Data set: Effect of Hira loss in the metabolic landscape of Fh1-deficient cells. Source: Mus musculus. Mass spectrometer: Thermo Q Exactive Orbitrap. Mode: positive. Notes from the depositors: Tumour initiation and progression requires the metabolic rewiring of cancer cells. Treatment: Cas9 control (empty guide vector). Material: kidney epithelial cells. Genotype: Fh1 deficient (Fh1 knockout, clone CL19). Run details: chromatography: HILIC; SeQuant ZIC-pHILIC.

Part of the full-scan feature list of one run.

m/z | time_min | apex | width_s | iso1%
587.248 | 11.35 | 3.7e5 | 10 | -
332.561 | 11.35 | 3.5e5 | 13 | -
72.081 | 11.35 | 3.4e5 | 18 | -
241.031 | 11.37 | 6.3e5 | 10 | -
212.078 | 11.37 | 5.6e5 | 9 | -
147.168 | 11.37 | 4.0e5 | 16 | -
89.071 | 11.37 | 3.7e5 | 12 | -
578.273 | 11.37 | 3.3e5 | 12 | -
110.071 | 11.37 | 3.1e5 | 23 | -
438.178 | 11.37 | 2.7e5 | 20 | -
424.185 | 11.39 | 7.8e5 | 48 | -
300.194 | 11.39 | 4.8e5 | 13 | -
141.113 | 11.39 | 4.0e5 | 9 | -
560.078 | 11.39 | 3.1e5 | 10 | -
476.199 | 11.41 | 1.0e6 | 10 | -
330.072 | 11.41 | 6.9e5 | 16 | -
316.161 | 11.41 | 5.0e5 | 12 | -
128.082 | 11.41 | 3.3e5 | 6 | -
74.097 | 11.43 | 1.7e6 | 6 | -
559.157 | 11.43 | 1.5e6 | 17 | -
241.154 | 11.43 | 1.2e6 | 325 | -
231.124 | 11.43 | 4.5e5 | 57 | -
380.173 | 11.43 | 3.6e5 | 8 | -
266.108 | 11.43 | 2.8e5 | 9 | -
271.151 | 11.43 | 2.7e5 | 31 | -
144.048 | 11.45 | 1.2e6 | 14 | -
276.118 | 11.45 | 7.6e5 | 8 | -
212.078 | 11.45 | 6.2e5 | 21 | -
296.064 | 11.45 | 4.8e5 | 12 | -
187.127 | 11.45 | 3.7e5 | 25 | -
171.077 | 11.45 | 3.4e5 | 13 | -
139.098 | 11.45 | 2.9e5 | 5 | -
288.224 | 11.45 | 2.9e5 | 9 | -
84.044 | 11.45 | 2.9e5 | 16 | -
300.202 | 11.45 | 2.6e5 | 5 | -
285.147 | 11.45 | 2.5e5 | 29 | -
109.076 | 11.47 | 3.4e5 | 6 | -
348.028 | 11.47 | 3.1e5 | 5 | -
106.050 | 11.47 | 2.6e5 | 14 | -
143.118 | 11.47 | 2.3e5 | 16 | -
84.044 | 11.49 | 2.4e5 | 3 | -
340.027 | 11.51 | 1.1e6 | 16 | -
84.064 | 11.51 | 5.3e5 | 9 | -
232.140 | 11.51 | 4.6e5 | 6 | -
405.009 | 11.51 | 3.6e5 | 7 | -
168.065 | 11.51 | 2.9e5 | 9 | -
212.130 | 11.51 | 2.2e5 | 10 | -
205.037 | 11.51 | 2.0e5 | 26 | -
395.109 | 11.53 | 1.4e6 | 8 | -
625.114 | 11.53 | 1.3e6 | 9 | 25
138.055 | 11.53 | 7.5e5 | 9 | -
630.069 | 11.53 | 3.5e5 | 10 | -
394.189 | 11.53 | 3.4e5 | 5 | -
234.025 | 11.53 | 2.9e5 | 8 | -
132.077 | 11.55 | 2.1e6 | 12 | -
422.035 | 11.55 | 7.3e5 | 9 | -
144.066 | 11.55 | 6.5e5 | 15 | -
264.054 | 11.55 | 4.7e5 | 12 | -
372.065 | 11.55 | 4.2e5 | 14 | -
290.020 | 11.55 | 4.2e5 | 9 | -
184.096 | 11.55 | 2.3e5 | 8 | -
74.097 | 11.57 | 2.1e6 | 17 | -
100.112 | 11.57 | 6.8e5 | 28 | -
81.045 | 11.57 | 6.7e5 | 27 | -
114.066 | 11.57 | 6.3e5 | 45 | -
171.149 | 11.57 | 6.3e5 | 343 | -
82.053 | 11.57 | 6.3e5 | 14 | -
105.074 | 11.57 | 6.1e5 | 21 | -
132.102 | 11.57 | 5.3e5 | 22 | -
141.066 | 11.57 | 4.4e5 | 12 | -
99.055 | 11.57 | 4.2e5 | 5 | -
168.069 | 11.57 | 4.0e5 | 122 | -
358.164 | 11.57 | 3.8e5 | 34 | -
96.064 | 11.57 | 3.7e5 | 12 | -
195.122 | 11.57 | 3.6e5 | 17 | -
142.097 | 11.57 | 2.6e5 | 5 | -
139.018 | 11.57 | 2.6e5 | 9 | -
140.082 | 11.57 | 2.5e5 | 19 | -
162.043 | 11.57 | 2.0e5 | 29 | -
380.173 | 11.58 | 5.0e5 | 20 | -
521.174 | 11.58 | 3.4e5 | 19 | -
428.275 | 11.58 | 2.9e5 | 24 | -
212.012 | 11.58 | 2.4e5 | 7 | -
156.042 | 11.58 | 2.1e5 | 10 | -
117.091 | 11.58 | 2.1e5 | 9 | -
190.107 | 11.60 | 1.0e6 | 305 | -
520.182 | 11.60 | 7.1e5 | 27 | -
125.107 | 11.60 | 3.3e5 | 16 | -
280.121 | 11.60 | 2.6e5 | 27 | -
79.021 | 11.62 | 2.1e6 | 5 | -
98.984 | 11.62 | 7.9e5 | 8 | -
324.059 | 11.62 | 7.1e5 | 13 | -
615.153 | 11.62 | 4.8e5 | 9 | -
274.092 | 11.62 | 3.4e5 | 6 | -
193.133 | 11.62 | 3.3e5 | 13 | -
235.154 | 11.62 | 3.2e5 | 7 | -
486.280 | 11.62 | 3.0e5 | 22 | -
285.183 | 11.62 | 2.8e5 | 6 | -
292.102 | 11.62 | 2.7e5 | 9 | -
541.160 | 11.62 | 2.4e5 | 7 | -
336.147 | 11.62 | 2.2e5 | 7 | -
506.205 | 11.62 | 2.1e5 | 32 | -
445.164 | 11.64 | 1.5e6 | 13 | -
212.109 | 11.64 | 1.1e6 | 36 | -
262.103 | 11.64 | 6.5e5 | 10 | -
313.175 | 11.64 | 6.4e5 | 288 | -
212.071 | 11.64 | 3.8e5 | 17 | -
212.118 | 11.64 | 3.4e5 | 21 | -
164.067 | 11.64 | 3.4e5 | 5 | -
261.159 | 11.64 | 2.1e5 | 28 | -
358.049 | 11.64 | 2.0e5 | 16 | -
330.072 | 11.66 | 6.6e5 | 14 | -
275.103 | 11.66 | 3.7e5 | 15 | -
401.140 | 11.66 | 3.3e5 | 5 | -
370.233 | 11.66 | 2.9e5 | 43 | -
235.092 | 11.66 | 2.5e5 | 6 | -
405.172 | 11.66 | 2.2e5 | 16 | -
123.040 | 11.68 | 2.2e5 | 16 | -
656.251 | 11.68 | 2.2e5 | 5 | -
637.134 | 11.70 | 3.5e5 | 12 | -
72.081 | 11.70 | 3.5e5 | 12 | -
225.134 | 11.70 | 2.8e5 | 14 | -
212.059 | 11.70 | 2.8e5 | 8 | -
220.182 | 11.70 | 2.3e5 | 24 | -
146.165 | 11.72 | 1.8e6 | 9 | 9
405.199 | 11.72 | 3.8e5 | 14 | -
186.221 | 11.72 | 3.6e5 | 24 | -
349.196 | 11.72 | 2.0e5 | 7 | -
84.044 | 11.72 | 2.0e5 | 6 | -
88.076 | 11.74 | 2.2e6 | 5 | -
400.148 | 11.74 | 9.9e5 | 14 | -
357.055 | 11.74 | 5.4e5 | 9 | -
560.160 | 11.74 | 2.8e5 | 9 | -
86.071 | 11.74 | 2.8e5 | 19 | -
299.162 | 11.74 | 2.7e5 | 12 | -
289.139 | 11.74 | 2.2e5 | 9 | -
360.047 | 11.74 | 1.9e5 | 15 | -
74.060 | 11.76 | 9.6e5 | 43 | -
92.071 | 11.76 | 5.5e5 | 10 | -
300.194 | 11.76 | 4.3e5 | 10 | -
89.107 | 11.76 | 3.1e5 | 7 | -
169.097 | 11.76 | 2.7e5 | 15 | -
128.082 | 11.76 | 2.6e5 | 12 | -
216.066 | 11.76 | 2.2e5 | 10 | -
273.119 | 11.76 | 2.0e5 | 19 | -
304.161 | 11.78 | 3.2e5 | 9 | -
505.221 | 11.78 | 2.4e5 | 34 | -
122.081 | 11.78 | 2.3e5 | 19 | -
450.018 | 11.78 | 2.1e5 | 8 | -
260.196 | 11.80 | 1.2e6 | 12 | -
179.048 | 11.80 | 2.8e5 | 32 | -
245.149 | 11.80 | 2.3e5 | 15 | -
80.049 | 11.80 | 1.9e5 | 5 | -
258.662 | 11.82 | 1.3e6 | 13 | 37
86.096 | 11.82 | 4.7e5 | 15 | -
135.101 | 11.82 | 4.0e5 | 34 | -
244.118 | 11.82 | 3.2e5 | 94 | -
84.044 | 11.82 | 3.2e5 | 19 | -
506.014 | 11.82 | 2.8e5 | 3 | -
77.021 | 11.82 | 2.2e5 | 31 | -
277.199 | 11.82 | 2.2e5 | 8 | -
76.076 | 11.84 | 2.3e5 | 12 | -
176.962 | 11.88 | 3.3e5 | 29 | -
248.087 | 11.88 | 2.1e5 | 7 | -
684.201 | 11.88 | 1.9e5 | 15 | 39
148.080 | 11.89 | 3.1e5 | 27 | -
610.183 | 11.89 | 2.6e5 | 22 | -
144.085 | 11.89 | 2.1e5 | 12 | -
98.984 | 11.91 | 6.3e5 | 10 | -
433.886 | 11.91 | 6.2e5 | 24 | -
190.957 | 11.91 | 3.9e5 | 29 | -
331.201 | 11.91 | 2.2e5 | 8 | -
416.860 | 11.93 | 1.2e6 | 24 | -
391.284 | 11.93 | 4.3e5 | 93 | 18
324.059 | 11.93 | 2.9e5 | 7 | -
353.920 | 11.93 | 2.8e5 | 25 | -
212.070 | 11.93 | 2.7e5 | 19 | -
190.050 | 11.93 | 2.0e5 | 20 | -
205.081 | 11.97 | 4.0e5 | 10 | -
276.155 | 11.99 | 2.1e5 | 12 | -
204.087 | 11.99 | 2.1e5 | 35 | -
171.076 | 12.01 | 2.8e5 | 27 | -
212.128 | 12.01 | 2.8e5 | 13 | -
280.121 | 12.01 | 2.0e5 | 14 | -
336.894 | 12.05 | 6.9e5 | 27 | -
188.958 | 12.05 | 4.1e5 | 31 | -
286.201 | 12.05 | 3.2e5 | 60 | -
199.180 | 12.05 | 2.4e5 | 49 | -
250.988 | 12.09 | 2.8e5 | 25 | -
212.061 | 12.09 | 2.5e5 | 19 | -
215.023 | 12.09 | 1.9e5 | 14 | -
74.097 | 12.11 | 2.2e6 | 90 | 3
136.112 | 12.11 | 2.1e6 | 221 | -
146.980 | 12.11 | 2.0e6 | 92 | -
114.091 | 12.11 | 2.0e6 | 72 | -
102.128 | 12.11 | 1.9e6 | 110 | -
118.086 | 12.11 | 1.5e6 | 297 | -
257.149 | 12.11 | 1.5e6 | 322 | -
113.071 | 12.11 | 1.2e6 | 103 | -
438.841 | 12.11 | 7.4e5 | 25 | -
98.984 | 12.11 | 7.1e5 | 24 | -
89.071 | 12.11 | 6.0e5 | 24 | -
158.081 | 12.11 | 5.9e5 | 89 | -
228.123 | 12.11 | 5.2e5 | 192 | -
139.050 | 12.11 | 5.2e5 | 22 | -
129.102 | 12.11 | 4.5e5 | 96 | -
205.143 | 12.11 | 4.4e5 | 57 | -
99.055 | 12.11 | 3.8e5 | 7 | -
97.040 | 12.11 | 3.8e5 | 20 | -
102.091 | 12.11 | 3.5e5 | 12 | -
86.071 | 12.11 | 3.4e5 | 20 | -
84.044 | 12.11 | 2.9e5 | 10 | -
144.085 | 12.11 | 2.9e5 | 10 | -
117.066 | 12.11 | 2.9e5 | 37 | -
87.055 | 12.11 | 2.9e5 | 5 | -
94.065 | 12.11 | 2.8e5 | 6 | -
173.092 | 12.11 | 2.7e5 | 25 | -
122.081 | 12.11 | 2.7e5 | 16 | -
262.143 | 12.11 | 2.6e5 | 42 | -
180.159 | 12.11 | 2.6e5 | 8 | -
180.102 | 12.11 | 2.6e5 | 35 | -
224.185 | 12.11 | 2.5e5 | 25 | -
106.086 | 12.11 | 2.5e5 | 10 | -
213.112 | 12.11 | 2.4e5 | 19 | -
122.096 | 12.11 | 2.3e5 | 6 | -
106.050 | 12.11 | 2.3e5 | 12 | -
138.066 | 12.11 | 2.2e5 | 32 | -
100.039 | 12.11 | 2.2e5 | 7 | -
223.096 | 12.11 | 2.2e5 | 12 | -
132.065 | 12.11 | 2.2e5 | 8 | -
115.075 | 12.11 | 2.2e5 | 5 | -
199.108 | 12.11 | 2.0e5 | 14 | -
188.092 | 12.11 | 2.0e5 | 12 | -
165.102 | 12.11 | 2.0e5 | 20 | -
158.117 | 12.11 | 1.9e5 | 5 | -
170.081 | 12.11 | 1.9e5 | 10 | -
172.133 | 12.13 | 2.0e5 | 5 | -
229.118 | 12.14 | 2.2e5 | 8 | -
98.983 | 12.16 | 5.7e5 | 15 | -
299.160 | 12.16 | 2.3e5 | 8 | -
125.000 | 12.16 | 2.1e5 | 9 | -
243.026 | 12.18 | 3.4e5 | 22 | -
344.227 | 12.20 | 2.6e5 | 38 | -
191.066 | 12.22 | 6.7e5 | 8 | -
261.037 | 12.22 | 2.8e5 | 6 | -
206.152 | 12.26 | 6.1e5 | 14 | 35
212.057 | 12.26 | 2.0e5 | 20 | -
212.126 | 12.28 | 3.1e5 | 6 | -
205.154 | 12.32 | 1.1e6 | 13 | 11
336.180 | 12.32 | 3.1e5 | 69 | -
291.640 | 12.32 | 2.7e5 | 10 | -
273.037 | 12.32 | 2.0e5 | 14 | -
136.112 | 12.34 | 1.5e6 | 6 | -
395.160 | 12.34 | 9.1e5 | 13 | 29
502.217 | 12.34 | 7.5e5 | 7 | 11
484.276 | 12.34 | 6.1e5 | 8 | -
313.111 | 12.34 | 4.8e5 | 9 | -
212.131 | 12.34 | 2.7e5 | 19 | -
72.781 | 12.34 | 2.7e5 | 6 | -
212.176 | 12.34 | 2.0e5 | 28 | -
196.097 | 12.34 | 1.9e5 | 9 | -
405.009 | 12.36 | 2.2e6 | 8 | 13
422.035 | 12.36 | 1.9e6 | 8 | 15
384.221 | 12.36 | 4.9e5 | 237 | -
589.043 | 12.36 | 4.2e5 | 8 | -
406.202 | 12.36 | 3.4e5 | 5 | -
91.054 | 12.36 | 3.1e5 | 17 | -
425.178 | 12.36 | 2.8e5 | 12 | -
567.062 | 12.36 | 2.8e5 | 7 | -
190.117 | 12.36 | 2.6e5 | 20 | -
857.183 | 12.36 | 2.1e5 | 5 | -
89.079 | 12.36 | 2.1e5 | 6 | -
382.200 | 12.38 | 3.7e5 | 12 | -
438.178 | 12.38 | 2.7e5 | 9 | -
212.014 | 12.38 | 2.6e5 | 12 | -
212.109 | 12.40 | 1.1e6 | 263 | -
212.078 | 12.40 | 6.9e5 | 17 | -
519.178 | 12.40 | 6.5e5 | 14 | 27
297.159 | 12.40 | 4.0e5 | 59 | -
212.071 | 12.40 | 2.8e5 | 36 | -
265.165 | 12.40 | 2.0e5 | 19 | -
385.196 | 12.42 | 2.4e5 | 14 | -
166.086 | 12.44 | 2.8e5 | 8 | -
88.076 | 12.45 | 1.7e6 | 26 | -
175.144 | 12.45 | 5.0e5 | 13 | -
184.082 | 12.45 | 4.0e5 | 23 | -
174.992 | 12.45 | 3.3e5 | 62 | -
186.016 | 12.45 | 2.8e5 | 9 | -
433.886 | 12.45 | 2.1e5 | 9 | -
177.051 | 12.47 | 1.3e6 | 8 | -
134.045 | 12.47 | 7.7e5 | 8 | -
164.128 | 12.49 | 6.8e5 | 13 | -
161.092 | 12.49 | 3.0e5 | 78 | -
364.065 | 12.49 | 2.2e5 | 9 | -
142.948 | 12.49 | 2.2e5 | 12 | -
120.081 | 12.51 | 2.3e5 | 5 | -
184.065 | 12.51 | 2.2e5 | 10 | -
358.875 | 12.55 | 2.7e5 | 20 | -
290.145 | 12.57 | 2.2e6 | 9 | 10
427.095 | 12.57 | 5.9e5 | 10 | -
88.076 | 12.59 | 1.6e6 | 9 | -
98.983 | 12.59 | 4.7e5 | 7 | -
243.026 | 12.61 | 4.4e5 | 9 | -
388.254 | 12.61 | 2.8e5 | 22 | -
212.072 | 12.61 | 2.4e5 | 16 | -
375.114 | 12.63 | 1.9e6 | 9 | 16
261.037 | 12.63 | 6.5e5 | 7 | -
225.015 | 12.63 | 4.3e5 | 8 | -
283.018 | 12.63 | 4.3e5 | 9 | -
127.039 | 12.63 | 3.0e5 | 10 | -
184.065 | 12.63 | 2.2e5 | 24 | -
278.063 | 12.65 | 5.1e5 | 8 | -
105.066 | 12.65 | 1.9e5 | 10 | -
617.946 | 12.65 | 1.9e5 | 10 | -
719.089 | 12.67 | 3.0e5 | 21 | 28
87.055 | 12.67 | 2.2e5 | 10 | -
212.122 | 12.67 | 1.9e5 | 31 | -
98.984 | 12.69 | 5.7e5 | 40 | -
388.196 | 12.69 | 3.1e5 | 20 | -
239.148 | 12.69 | 2.6e5 | 8 | -
227.139 | 12.69 | 1.9e5 | 19 | -
509.006 | 12.71 | 6.7e5 | 21 | 29
442.146 | 12.71 | 3.1e5 | 7 | -
212.112 | 12.73 | 6.2e5 | 65 | -
212.115 | 12.73 | 3.8e5 | 33 | -
559.158 | 12.73 | 3.5e5 | 42 | -
212.062 | 12.73 | 3.3e5 | 8 | -
529.985 | 12.73 | 2.8e5 | 21 | -
365.206 | 12.77 | 6.5e5 | 276 | -
332.999 | 12.77 | 6.4e5 | 87 | -
744.081 | 12.77 | 3.0e5 | 13 | -
335.090 | 12.77 | 2.8e5 | 9 | -
212.014 | 12.77 | 2.1e5 | 31 | -
372.544 | 12.78 | 2.8e5 | 12 | -
291.640 | 12.80 | 2.7e5 | 9 | -
212.177 | 12.80 | 2.3e5 | 12 | -
170.117 | 12.82 | 2.1e5 | 5 | -
288.144 | 12.84 | 4.4e5 | 42 | -
280.121 | 12.84 | 1.9e5 | 16 | -
137.071 | 12.86 | 6.5e5 | 4 | -
525.029 | 12.86 | 2.3e5 | 16 | -
180.159 | 12.86 | 2.3e5 | 19 | -
300.645 | 12.86 | 1.9e5 | 21 | -
212.130 | 12.88 | 3.5e5 | 7 | -
613.158 | 12.90 | 5.8e5 | 8 | 29
114.091 | 12.92 | 1.2e6 | 15 | -
188.115 | 12.92 | 1.1e6 | 9 | 21
307.083 | 12.92 | 4.7e5 | 11 | -
375.223 | 12.92 | 4.0e5 | 9 | -
353.206 | 12.92 | 4.0e5 | 228 | -
198.113 | 12.92 | 2.6e5 | 23 | -
212.062 | 12.94 | 3.3e5 | 16 | -
100.039 | 12.94 | 2.3e5 | 11 | -
260.020 | 12.96 | 3.5e5 | 7 | -
404.025 | 12.96 | 2.4e5 | 13 | -
449.125 | 12.98 | 7.8e5 | 8 | 23
183.078 | 12.98 | 4.0e5 | 22 | -
374.062 | 12.98 | 2.6e5 | 19 | -
188.092 | 12.98 | 2.0e5 | 19 | -
152.128 | 12.98 | 2.0e5 | 7 | -
192.033 | 12.98 | 2.0e5 | 5 | -
243.133 | 12.98 | 1.9e5 | 12 | -
332.005 | 13.00 | 5.8e5 | 323 | -
212.116 | 13.00 | 3.4e5 | 64 | -
618.198 | 13.00 | 2.5e5 | 7 | -
212.070 | 13.00 | 2.2e5 | 27 | -
486.280 | 13.02 | 1.9e5 | 17 | -
444.030 | 13.04 | 2.8e5 | 7 | -
714.473 | 13.04 | 2.0e5 | 6 | -
205.086 | 13.04 | 2.0e5 | 7 | -
137.064 | 13.06 | 1.1e6 | 14 | -
137.063 | 13.06 | 5.6e5 | 8 | -
137.075 | 13.08 | 1.8e6 | 12 | -
94.065 | 13.08 | 2.7e5 | 20 | -
394.189 | 13.08 | 2.1e5 | 24 | -
277.103 | 13.10 | 7.0e5 | 6 | -
180.102 | 13.10 | 2.6e5 | 14 | -
130.109 | 13.10 | 2.5e5 | 14 | -
130.159 | 13.10 | 2.1e5 | 10 | -
98.983 | 13.12 | 6.3e5 | 14 | -
348.158 | 13.12 | 4.7e5 | 13 | -
93.057 | 13.12 | 3.2e5 | 8 | -
169.097 | 13.12 | 3.1e5 | 6 | -
213.094 | 13.13 | 1.7e6 | 29 | -
779.425 | 13.13 | 5.2e5 | 8 | -
779.700 | 13.13 | 5.1e5 | 15 | -
746.097 | 13.13 | 4.1e5 | 8 | -
171.076 | 13.13 | 2.8e5 | 6 | -
102.128 | 13.15 | 1.5e6 | 10 | -
114.091 | 13.15 | 1.4e6 | 6 | -
214.646 | 13.15 | 5.6e5 | 9 | -
111.055 | 13.15 | 5.4e5 | 40 | -
86.096 | 13.15 | 2.3e5 | 8 | -
87.044 | 13.15 | 1.9e5 | 6 | -
80.049 | 13.15 | 1.9e5 | 6 | -
185.128 | 13.17 | 9.1e5 | 12 | 28
364.202 | 13.17 | 6.2e5 | 9 | 53
288.225 | 13.17 | 3.2e5 | 12 | -
137.061 | 13.17 | 2.4e5 | 14 | -
369.249 | 13.19 | 1.6e6 | 10 | 23
